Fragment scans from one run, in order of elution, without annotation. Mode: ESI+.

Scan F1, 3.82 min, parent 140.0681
56.9652=728
74.0966=569
80.9452=15
97.0283=20
97.9913=40
98.9841=16
100.0243=18
113.9637=19
114.0889=51
116.0020=27
116.9654=109
116.9721=21
140.0681=999

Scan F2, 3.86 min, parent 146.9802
64.9276=170
69.0337=44
83.0128=66
84.9598=73
88.9526=33
92.0179=36
97.0077=46
105.9535=92
121.9661=33
122.0191=57
123.0229=41
123.9644=999
124.0149=280
142.0253=49
146.9803=37

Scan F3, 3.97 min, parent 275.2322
83.0854=27
84.9597=124
99.9871=148
107.0330=31
117.9975=106
149.1323=46
166.1594=98
188.9681=29
210.9504=266
211.9837=117
212.1444=33
212.1645=999
213.1678=45
228.9617=121
229.9276=31
229.9946=37
230.1744=30
253.0852=32

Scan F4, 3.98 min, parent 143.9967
56.9652=112
70.0128=179
79.0180=999
81.0144=31
84.9598=283
88.0232=461
102.9702=59
120.0235=33
120.9809=24
121.9661=156
122.0192=162

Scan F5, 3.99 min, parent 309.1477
51.9858=22
59.0496=109
78.9477=26
108.0202=26
172.0881=24
190.1915=27
268.1209=198
286.1320=999
286.9295=36
287.1366=107
304.1429=175

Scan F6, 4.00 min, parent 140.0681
56.9652=699
74.0966=576
97.9915=41
98.9839=20
114.0889=52
116.0017=27
116.9655=88
116.9722=18
140.0681=999

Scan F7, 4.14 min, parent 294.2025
52.9149=45
90.9767=278
219.0979=55
236.1621=510
294.2032=999

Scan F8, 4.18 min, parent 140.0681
56.9652=728
74.0967=559
97.9911=38
98.9842=16
114.0889=49
116.0019=28
116.9654=74
116.9723=17
140.0682=999

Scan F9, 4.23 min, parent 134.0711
56.9652=75
71.0294=532
80.0343=48
81.0146=44
84.9596=40
88.0216=58
90.0005=190
90.0195=221
91.0004=51
91.0229=56
99.0061=89
99.0246=53
116.0713=43
134.0713=999

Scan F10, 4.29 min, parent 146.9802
64.9276=140
69.0339=23
83.0129=52
84.9598=47
88.9528=26
92.0181=45
97.0076=23
102.9893=21
105.9535=105
121.9663=24
122.0193=43
122.9699=23
123.0228=25
123.9643=999
124.0149=248
142.0257=21
146.9799=44

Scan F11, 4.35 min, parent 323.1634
232.9288=53
282.1369=324
282.9055=30
300.1475=999
301.1502=72
318.1585=260

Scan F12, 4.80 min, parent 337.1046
54.0504=53
79.8746=64
80.9480=411
83.9042=65
84.9595=60
140.0679=95
232.9283=390
250.9379=114
333.9086=84
337.1051=999

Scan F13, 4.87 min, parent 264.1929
70.9284=52
84.9597=74
101.8830=61
122.0712=80
149.0602=75
240.9104=112
264.1929=999

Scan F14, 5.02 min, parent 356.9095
57.0115=27
80.9481=84
90.8780=36
90.9765=999
220.9342=516
234.8452=35
288.9221=179
330.2004=38

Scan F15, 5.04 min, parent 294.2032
80.9479=87
82.0219=43
90.9766=338
158.9639=166
171.1382=50
291.9612=38
294.2033=999

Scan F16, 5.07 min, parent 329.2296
54.0442=26
82.9446=34
90.9765=233
98.9842=364
123.9695=29
220.9338=129
226.1811=49
226.8939=40
237.9086=71
329.2291=999

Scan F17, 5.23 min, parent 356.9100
80.9480=137
90.9766=999
153.9069=44
220.9348=611
281.1018=42
288.9211=170
334.2450=41
338.2661=43

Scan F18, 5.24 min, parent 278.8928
57.0702=43
80.9480=999
90.9767=159
107.9669=163
110.9354=28
126.8967=31
129.9431=39
149.0234=353
163.1581=32
213.9236=45
219.0584=42

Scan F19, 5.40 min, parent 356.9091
80.9482=85
90.9766=999
132.8396=41
202.2264=41
220.9350=523
288.9216=200
322.0551=42

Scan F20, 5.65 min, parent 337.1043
80.9478=259
88.9651=38
126.8534=39
140.0679=56
153.9252=49
166.0222=37
232.9274=67
250.9404=59
297.2606=46
337.1037=999

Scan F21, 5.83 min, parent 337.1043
58.9380=36
80.9482=277
90.9768=51
140.0679=57
144.9783=50
232.9292=106
284.0795=57
324.8307=52
337.1038=999

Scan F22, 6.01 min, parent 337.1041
51.0417=43
59.0469=58
80.9482=458
94.8745=56
140.0682=59
214.0525=58
232.9283=118
250.9413=59
337.1044=999

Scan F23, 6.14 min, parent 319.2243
70.0896=56
80.9479=771
107.9661=92
113.0597=270
139.9162=76
319.2234=999

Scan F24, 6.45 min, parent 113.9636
62.0241=31
71.0293=999
72.9374=57
80.0345=192
90.9478=22
91.0009=33
100.0242=43

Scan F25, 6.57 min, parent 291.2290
62.9351=49
79.0355=51
90.9765=111
111.8622=49
291.2283=999

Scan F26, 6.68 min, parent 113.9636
62.0241=46
71.0294=999
72.9374=42
80.0345=187
91.0009=34
100.0243=38

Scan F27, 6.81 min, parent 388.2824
62.0653=56
80.9482=251
89.0599=155
180.9474=65
388.2827=999

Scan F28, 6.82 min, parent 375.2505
88.0757=43
90.9764=148
118.0859=40
286.1822=41
375.2509=999

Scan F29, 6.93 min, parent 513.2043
57.0703=28
62.9822=155
71.0857=20
85.1014=22
89.0598=93
104.9922=144
118.9715=22
119.0076=22
133.0858=29
142.9687=21
162.9978=999
184.9792=68
359.2172=25

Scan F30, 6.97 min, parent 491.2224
59.0495=54
62.9821=351
102.9766=144
104.9922=34
119.0080=31
120.9872=674
144.9874=41
162.9974=48
301.2104=125
315.2258=92
343.2220=62
401.2274=84
419.2379=999
420.2419=84

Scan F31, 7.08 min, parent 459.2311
52.9704=57
62.9822=694
117.1059=79
128.9923=725
133.8946=70
187.1969=80
202.9929=999
250.2949=91
301.2099=136
419.2396=326
459.2327=348

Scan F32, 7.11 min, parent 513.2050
62.9821=129
104.9922=116
118.9717=39
142.9696=41
162.9977=999
184.9794=102
431.1956=58

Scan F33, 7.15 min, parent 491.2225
62.9821=302
102.9766=117
104.9918=56
120.9872=673
144.9872=21
301.2112=118
315.2253=57
343.2223=60
401.2274=71
419.2381=999
420.2415=85

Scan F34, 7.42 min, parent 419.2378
57.0704=76
62.9822=382
96.0888=50
120.9871=667
123.0417=63
162.9980=79
169.9728=47
182.8526=49
244.1674=43
301.2111=170
401.2248=63
419.2369=999

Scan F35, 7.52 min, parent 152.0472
59.0734=32
78.9988=64
87.0040=137
88.0042=999
89.0019=214
97.0095=591
98.0072=81
100.0142=201
106.0146=32
109.0195=28
111.0201=254
112.0179=45
113.9636=54
115.9640=224
117.9593=31
133.9745=127
138.9799=113
152.0472=142

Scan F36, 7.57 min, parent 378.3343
52.9813=57
57.0702=69
64.9776=54
78.8896=55
80.9480=58
81.0293=52
89.0596=102
90.9766=68
211.0539=59
378.3378=999

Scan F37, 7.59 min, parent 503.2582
57.9309=51
62.0179=53
62.9820=999
90.9765=75
104.9923=128
120.9870=61
148.9821=119
177.0137=562
199.0022=58
205.0081=312
301.2122=298
315.2275=233
343.2224=357
419.2401=119

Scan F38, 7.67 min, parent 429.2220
58.0708=22
62.9820=164
66.9245=25
80.9478=49
90.9767=36
120.9986=27
128.9923=493
149.8344=25
172.9819=999
301.2111=127
429.2223=160

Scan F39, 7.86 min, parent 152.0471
59.0734=22
78.9988=79
87.0041=64
88.0043=999
89.0019=193
97.0095=521
98.0072=88
100.0142=173
109.0193=31
111.0202=273
112.0179=41
113.9637=26
115.9640=206
116.9721=34
117.9594=39
133.9746=121
138.9801=111
152.0469=65

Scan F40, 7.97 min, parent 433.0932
57.0704=49
80.9481=79
82.9453=37
90.9767=204
119.0856=36
180.9564=40
185.0427=155
203.0530=205
249.0260=39
267.0459=164
365.1059=999
397.3687=47

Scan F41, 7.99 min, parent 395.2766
57.0818=51
57.9737=54
80.9481=87
89.0596=123
90.9767=117
159.0996=63
184.8888=270
272.2764=67
307.6667=83
395.2773=999

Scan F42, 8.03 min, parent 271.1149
184.8890=391
230.1398=73
271.1145=999

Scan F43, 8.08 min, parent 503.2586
62.9821=999
102.9767=68
104.9923=100
116.9922=83
120.9873=36
130.9714=40
135.0028=51
148.9821=273
177.0133=473
190.9928=63
193.0082=58
205.0083=375
299.0617=40
301.2107=340
315.2268=138
343.2220=278
344.2245=35
413.2278=60

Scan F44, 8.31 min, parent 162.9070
60.0811=592
85.0285=435
103.0390=999
105.0335=678

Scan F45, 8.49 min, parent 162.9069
60.0812=396
103.0390=840
105.0335=999
119.0735=195
162.9066=226

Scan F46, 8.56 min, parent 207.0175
80.9480=117
83.0604=49
84.9599=253
107.0605=27
115.9641=999
124.0870=165
130.9735=24
133.9746=356
143.9967=44
148.0874=219
149.0602=22
156.9902=100
165.1136=630
165.9910=56
166.0979=175
184.0013=155
190.0596=21
190.0974=35

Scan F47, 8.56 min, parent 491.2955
90.9767=356
423.3083=999
424.3118=108

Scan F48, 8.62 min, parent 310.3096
57.0703=8
60.9953=8
72.0809=54
90.9768=15
104.8514=8
127.1260=8
131.1699=8
142.1226=9
157.8812=9
184.8889=202
242.8470=20
310.3098=999

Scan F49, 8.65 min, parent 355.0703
59.0498=21
73.0471=288
82.9450=51
90.9766=47
91.0574=999
103.0755=167
114.0732=26
268.9782=118
285.0094=485
286.0089=60
303.0200=51
308.8994=184
309.9001=20
331.9169=25
355.0699=344

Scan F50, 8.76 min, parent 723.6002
57.0341=78
59.0495=138
75.1013=76
151.1553=73
161.9586=74
184.0721=76
640.6954=80
643.0881=86
723.6010=999

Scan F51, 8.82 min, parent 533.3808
184.8880=73
195.0983=92
365.1058=222
533.3818=999

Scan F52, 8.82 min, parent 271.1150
56.9698=56
86.9296=51
124.0864=76
135.0024=79
184.8887=653
271.1149=999

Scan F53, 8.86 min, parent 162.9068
53.0297=498
60.0811=787
60.9074=418
90.9764=541
103.0391=957
105.0333=999
122.0713=806
133.1774=490
162.9075=616

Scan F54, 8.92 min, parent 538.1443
73.0471=37
91.0574=94
149.0448=45
167.0556=120
223.0638=887
224.0646=72
225.0431=510
226.0429=48
227.0223=106
281.0503=118
282.2787=82
283.0292=28
297.0823=44
299.0610=999
300.0625=87
344.9763=27
359.0289=26
418.9968=37

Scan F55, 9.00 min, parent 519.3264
87.0444=22
90.9767=216
91.0574=26
156.1528=21
287.3060=21
288.3476=20
401.7767=21
451.3390=999
452.3427=106

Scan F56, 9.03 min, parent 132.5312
73.0286=32
86.0965=152
88.0042=980
89.0020=999
90.0005=55
90.9765=41
97.0095=588
98.0072=567
99.0057=51
100.0141=58
101.0106=60
111.0202=50
112.0180=57
115.9641=251
116.9720=61
117.9595=209
118.9672=35
121.9661=35

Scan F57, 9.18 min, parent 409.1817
57.0703=590
59.9907=83
89.0422=39
89.0598=36
91.9244=34
93.9763=33
100.0757=30
116.0528=771
130.0684=36
156.1381=141
172.1154=999
204.0878=187
207.0066=37

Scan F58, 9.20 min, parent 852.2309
61.9211=69
73.0471=342
91.0574=854
167.0552=176
223.0638=964
225.0430=476
241.0236=72
281.0507=104
285.0085=495
297.0825=126
299.0609=863
355.0699=999
356.0723=133
359.0293=327
371.1009=170
429.0901=329
802.6805=86
811.3290=93

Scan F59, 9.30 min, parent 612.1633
73.0470=97
91.0573=243
223.0637=404
224.0641=28
225.0429=362
226.0429=24
227.0221=64
268.9779=29
281.0501=110
283.0298=52
285.0090=166
297.0817=122
299.0609=999
300.0615=100
355.0699=424
356.0704=55
371.1010=30
373.0805=42

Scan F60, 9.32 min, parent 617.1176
73.0471=99
91.0573=385
223.0629=226
224.0637=110
225.0425=206
225.0619=312
226.0424=112
227.0410=297
287.0060=65
299.0617=289
300.0612=401
301.0578=999
302.0596=426
303.0558=313
357.0670=429
358.0672=370
359.0657=329
617.1193=972

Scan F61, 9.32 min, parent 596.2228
73.0470=420
91.0573=968
149.0448=233
167.0555=684
223.0643=225
225.0425=308
239.0947=98
281.0509=102
285.0085=265
299.0609=999
300.0620=194
344.9764=109
355.0693=545
356.0709=118
359.0284=868
360.0279=125
415.0382=91
429.0890=600

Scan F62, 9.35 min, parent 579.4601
51.0120=35
57.0705=64
67.0546=55
89.9712=57
95.0856=54
184.0692=47
323.2562=69
378.1089=53
579.4646=999

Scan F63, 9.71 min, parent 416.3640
150.0676=210
151.0753=999
152.0817=106
177.0908=85
191.1066=294
192.1101=43
205.1218=48
416.3647=823

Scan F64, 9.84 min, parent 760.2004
73.0470=326
91.0573=906
149.0448=51
167.0554=136
223.0638=597
225.0429=491
227.0219=93
268.9802=51
281.0508=108
285.0092=562
297.0801=119
299.0610=999
355.0699=899
356.0684=151
359.0289=300
371.1021=204
373.0814=104
429.0884=145

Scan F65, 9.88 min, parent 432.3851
57.0703=85
71.0857=44
150.1002=36
163.1120=44
164.0831=381
164.1153=49
165.0910=999
166.0946=791
167.0967=248
176.1152=30
177.0914=48
178.0937=63
188.1154=27
192.1112=35
205.1223=145
206.1248=81
220.1413=26
432.3880=351

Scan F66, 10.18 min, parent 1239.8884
57.0703=23
71.0858=56
81.0698=24
95.0856=31
183.1741=22
355.2835=64
377.2674=96
439.3775=28
461.3589=29
577.4446=664
578.4503=34
685.4360=999
686.4364=129

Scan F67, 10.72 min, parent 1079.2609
73.0471=410
91.0573=999
93.0541=141
167.0556=246
225.0426=85
285.0098=152
286.0097=92
287.0063=130
299.0605=390
300.0620=138
301.0587=335
355.0700=257
356.0717=348
357.0677=449
359.0261=90
361.0273=269
362.0272=86
493.4841=90

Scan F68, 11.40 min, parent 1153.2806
73.0470=412
91.0574=999
93.0544=102
167.0557=216
239.0946=83
285.0088=106
286.0083=101
287.0067=204
299.0600=210
300.0615=90
301.0599=228
355.0707=267
356.0711=249
357.0679=272
358.0699=216
359.0690=184
361.0287=211
431.0881=82

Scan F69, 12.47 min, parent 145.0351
56.9652=31
62.9294=76
84.9598=999
85.9631=26
97.0075=50
99.0439=30
102.9702=212
103.9554=54
120.9807=79
121.9661=492
122.0192=685

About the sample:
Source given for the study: Homo sapiens
Acquired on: Q Exactive
Preparation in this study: Thermo Q Exactive, C18 reversed-phase UHPLC, positive polarity data-dependent LC-MS/MS.
Method: C18 RP-UHPLC, positive mode, Q Exactive
Product: Abbott Pro Sensitive
Material: baby formula
Project: FOOD Project - Baby Formula
